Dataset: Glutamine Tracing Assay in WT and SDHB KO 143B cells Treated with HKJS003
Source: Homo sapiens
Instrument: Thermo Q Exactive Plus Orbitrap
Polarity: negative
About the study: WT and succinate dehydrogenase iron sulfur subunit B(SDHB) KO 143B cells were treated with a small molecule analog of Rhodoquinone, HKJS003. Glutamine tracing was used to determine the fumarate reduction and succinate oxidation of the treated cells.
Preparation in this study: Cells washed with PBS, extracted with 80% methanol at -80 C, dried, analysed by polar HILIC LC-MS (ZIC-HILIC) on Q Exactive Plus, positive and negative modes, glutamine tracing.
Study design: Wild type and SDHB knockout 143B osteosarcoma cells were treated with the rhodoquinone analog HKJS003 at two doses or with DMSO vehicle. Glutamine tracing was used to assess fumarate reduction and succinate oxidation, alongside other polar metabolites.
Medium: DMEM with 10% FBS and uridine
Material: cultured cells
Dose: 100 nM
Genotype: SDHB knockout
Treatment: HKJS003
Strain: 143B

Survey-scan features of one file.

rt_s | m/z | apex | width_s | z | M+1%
540 | 103.998 | 6.9e4 | 50 | - | -
540 | 118.950 | 6.4e4 | 10 | - | -
540 | 105.018 | 6.3e4 | 7 | - | -
540 | 252.110 | 5.6e4 | 10 | - | -
540 | 335.139 | 5.2e4 | 12 | - | -
541 | 149.034 | 1.5e5 | 11 | - | -
541 | 127.075 | 8.8e4 | 19 | - | -
541 | 269.089 | 8.4e4 | 6 | - | -
541 | 111.008 | 6.0e4 | 6 | - | -
541 | 124.006 | 6.0e4 | 6 | - | -
543 | 247.094 | 6.5e4 | 7 | - | -
543 | 146.027 | 5.7e4 | 11 | - | -
543 | 233.078 | 8.0e4 | 7 | - | -
544 | 429.013 | 1.5e5 | 12 | - | -
544 | 256.020 | 1.2e5 | 7 | - | -
544 | 152.051 | 1.1e5 | 10 | - | -
544 | 157.013 | 7.4e4 | 9 | - | -
544 | 126.030 | 7.0e4 | 17 | - | -
544 | 260.024 | 6.7e4 | 13 | - | -
544 | 151.039 | 5.4e4 | 7 | - | -
544 | 259.023 | 1.3e5 | 9 | - | -
544 | 474.144 | 5.3e4 | 10 | - | -
545 | 89.042 | 3.3e5 | 13 | - | -
545 | 154.050 | 2.8e5 | 13 | - | -
545 | 103.039 | 2.8e5 | 17 | - | -
545 | 152.041 | 1.4e5 | 10 | - | -
545 | 113.043 | 1.3e5 | 17 | - | -
545 | 576.161 | 9.5e4 | 7 | - | -
545 | 473.147 | 8.1e4 | 9 | - | -
545 | 790.140 | 8.1e4 | 13 | - | -
545 | 132.019 | 7.9e4 | 6 | - | -
545 | 165.040 | 7.7e4 | 39 | - | -
545 | 107.037 | 7.5e4 | 6 | - | -
545 | 141.030 | 7.3e4 | 6 | - | -
545 | 170.996 | 7.3e4 | 7 | - | -
545 | 251.004 | 6.9e4 | 7 | - | -
545 | 199.062 | 6.2e4 | 6 | - | -
545 | 341.005 | 6.0e4 | 7 | - | -
545 | 278.034 | 5.9e4 | 4 | - | -
545 | 188.093 | 5.9e4 | 6 | - | -
